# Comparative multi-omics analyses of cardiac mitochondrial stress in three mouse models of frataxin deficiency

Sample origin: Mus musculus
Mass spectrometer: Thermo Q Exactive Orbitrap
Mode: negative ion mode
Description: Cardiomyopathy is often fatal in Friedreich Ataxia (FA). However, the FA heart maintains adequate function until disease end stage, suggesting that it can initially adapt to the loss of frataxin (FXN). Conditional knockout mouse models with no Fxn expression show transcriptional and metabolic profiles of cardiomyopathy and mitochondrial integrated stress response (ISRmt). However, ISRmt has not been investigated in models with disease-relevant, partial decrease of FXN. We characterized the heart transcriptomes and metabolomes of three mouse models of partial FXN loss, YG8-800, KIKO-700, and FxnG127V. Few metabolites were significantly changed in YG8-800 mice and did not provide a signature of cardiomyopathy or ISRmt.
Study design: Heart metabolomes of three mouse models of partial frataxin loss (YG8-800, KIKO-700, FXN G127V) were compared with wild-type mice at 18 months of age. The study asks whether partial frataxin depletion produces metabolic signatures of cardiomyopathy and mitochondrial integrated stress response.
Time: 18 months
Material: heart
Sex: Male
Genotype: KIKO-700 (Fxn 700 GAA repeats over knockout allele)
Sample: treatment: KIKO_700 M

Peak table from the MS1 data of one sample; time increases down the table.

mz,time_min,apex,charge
311.296,1.90,1.9e4,-
365.246,1.90,1.6e4,-
417.023,1.93,8.0e4,-
112.048,1.93,2.7e4,-
404.310,1.93,2.6e4,-
311.169,1.95,9.1e4,-
353.010,1.95,8.7e4,-
473.218,1.95,8.3e4,1
141.019,1.95,5.2e4,-
347.151,1.95,4.9e4,-
445.200,1.95,4.0e4,-
268.983,1.95,3.9e4,-
96.959,1.95,3.7e4,-
251.132,1.95,3.4e4,-
327.233,1.95,3.3e4,-
309.174,1.95,2.7e4,-
240.059,1.95,2.7e4,-
443.088,1.95,2.4e4,-
195.030,1.95,1.6e4,-
427.053,1.95,1.4e4,-
393.093,1.95,1.3e4,-
333.074,1.97,1.3e5,-
553.285,1.97,1.1e5,1
297.153,1.97,8.7e4,-
281.249,1.97,4.2e4,-
349.130,1.97,4.0e4,-
445.187,1.97,3.7e4,-
312.973,1.97,3.3e4,-
79.956,1.97,2.8e4,-
305.140,1.97,2.8e4,-
183.041,1.97,1.8e4,-
168.836,1.97,1.5e4,-
171.831,1.97,1.5e4,-
237.117,1.99,6.7e4,-
351.045,1.99,2.7e4,-
241.056,1.99,2.3e4,-
303.233,2.01,9.4e4,1
325.103,2.01,3.5e4,-
121.041,2.01,3.1e4,-
337.015,2.01,2.0e4,-
109.009,2.01,1.8e4,-
346.260,2.03,1.2e5,1
209.949,2.03,8.5e4,-
279.233,2.03,7.9e4,1
288.998,2.03,4.1e4,-
379.076,2.03,2.9e4,-
571.334,2.03,2.7e4,-
269.249,2.03,2.5e4,-
326.143,2.03,2.3e4,-
182.930,2.03,2.1e4,-
212.075,2.03,1.8e4,-
341.155,2.05,6.3e4,-
447.134,2.05,6.0e4,-
223.028,2.05,4.1e4,-
202.015,2.05,2.0e4,-
302.234,2.05,1.7e4,-
281.143,2.07,8.1e4,-
251.201,2.07,3.5e4,-
343.152,2.07,2.6e4,-
157.025,2.07,2.1e4,-
211.947,2.07,1.7e4,-
368.174,2.09,9.7e4,-
367.233,2.09,7.9e4,-
253.217,2.09,3.7e4,-
184.984,2.09,2.8e4,-
132.038,2.09,1.8e4,-
154.034,2.09,1.7e4,-
152.071,2.09,1.5e4,-
146.988,2.11,1.0e5,-
150.019,2.11,7.6e4,-
249.186,2.11,5.4e4,-
291.160,2.11,2.8e4,-
177.048,2.11,1.9e4,-
157.033,2.11,1.6e4,-
101.002,2.11,1.5e4,-
154.026,2.13,5.2e4,-
294.982,2.13,4.6e4,-
121.041,2.13,3.5e4,-
297.243,2.13,3.3e4,-
225.062,2.13,3.3e4,-
237.186,2.13,2.9e4,-
98.036,2.13,2.0e4,-
145.041,2.13,1.8e4,-
263.132,2.13,1.8e4,-
145.087,2.13,1.4e4,-
106.981,2.13,1.3e4,-
267.196,2.15,1.1e5,1
269.212,2.15,9.0e4,-
295.228,2.15,4.8e4,-
173.025,2.15,3.2e4,-
85.004,2.15,2.8e4,-
229.181,2.15,1.9e4,-
119.025,2.15,1.8e4,-
271.191,2.15,1.4e4,-
213.186,2.18,7.7e4,-
243.196,2.18,6.4e4,-
109.000,2.18,4.2e4,-
165.055,2.18,3.2e4,-
319.158,2.18,3.0e4,-
236.096,2.18,2.9e4,-
221.155,2.18,2.7e4,-
293.212,2.18,2.7e4,-
255.197,2.18,1.8e4,-
309.192,2.18,1.6e4,-
645.333,2.20,3.6e4,-
265.181,2.20,2.9e4,-
309.171,2.20,2.5e4,-
211.170,2.20,2.4e4,-
277.144,2.20,2.3e4,-
192.103,2.20,2.0e4,-
733.386,2.20,2.0e4,-
605.339,2.20,1.9e4,-
558.333,2.20,1.9e4,-
209.057,2.20,1.8e4,-
293.176,2.22,7.8e4,-
601.307,2.22,2.9e4,-
689.359,2.22,2.8e4,-
561.312,2.22,2.3e4,-
177.033,2.22,2.0e4,-
405.228,2.22,1.8e4,-
137.967,2.22,1.8e4,-
395.089,2.22,1.2e4,-
271.228,2.24,3.2e4,-
401.040,2.24,1.7e4,-
473.260,2.26,3.6e4,-
162.056,2.26,3.5e4,-
517.286,2.26,2.7e4,-
237.150,2.26,2.5e4,-
557.281,2.26,2.5e4,-
311.223,2.26,2.2e4,-
295.122,2.26,1.8e4,-
195.139,2.28,7.0e4,-
201.150,2.28,5.0e4,-
274.112,2.28,4.2e4,-
231.160,2.28,1.8e4,-
227.165,2.28,1.6e4,-
141.092,2.28,1.4e4,-
125.061,2.28,1.4e4,-
185.155,2.30,1.3e5,-
279.973,2.30,3.1e4,-
277.976,2.30,2.9e4,-
313.181,2.30,2.0e4,-
303.037,2.30,1.9e4,-
137.010,2.30,1.7e4,-
198.041,2.30,1.6e4,-
108.020,2.30,1.5e4,-
119.039,2.30,1.4e4,-
187.072,2.30,1.3e4,-
109.008,2.33,4.6e4,-
209.118,2.33,2.7e4,-
183.139,2.33,2.4e4,-
513.255,2.33,2.0e4,-
244.137,2.33,1.8e4,-
255.010,2.35,5.6e4,-
429.234,2.35,2.7e4,-
480.309,2.35,1.8e4,-
177.048,2.35,1.8e4,-
193.123,2.35,1.8e4,-
132.900,2.35,1.8e4,-
140.072,2.35,1.6e4,-
151.021,2.35,1.5e4,-
183.041,2.35,1.5e4,-
285.207,2.35,1.3e4,-
239.092,2.35,1.2e4,-
554.346,2.37,5.0e4,1
121.041,2.37,3.0e4,-
272.096,2.37,2.6e4,-
132.038,2.37,1.8e4,-
154.037,2.37,1.8e4,-
157.033,2.37,1.5e4,-
427.053,2.37,1.2e4,-
118.992,2.39,8.6e4,-
385.208,2.39,2.1e4,-
313.238,2.39,1.6e4,-
117.075,2.39,1.3e4,-
211.134,2.41,6.8e4,-
260.096,2.41,2.8e4,-
126.996,2.41,2.2e4,-
202.026,2.41,1.5e4,-
119.025,2.41,1.3e4,-
225.007,2.41,1.2e4,-
169.123,2.43,5.1e4,-
253.144,2.43,3.3e4,-
183.077,2.43,1.5e4,-
202.014,2.43,1.4e4,-
83.014,2.43,1.3e4,-
185.118,2.45,6.7e4,-
229.144,2.45,2.1e4,-
155.010,2.45,1.5e4,-
163.999,2.45,1.2e4,-
215.129,2.48,2.8e4,-
227.041,2.48,2.7e4,-
100.986,2.48,1.8e4,-
217.144,2.48,1.7e4,-
109.000,2.50,4.4e4,-
121.041,2.50,3.1e4,-
112.012,2.50,1.5e4,-
167.107,2.50,1.5e4,-
209.095,2.50,1.4e4,-
154.993,2.50,1.4e4,-
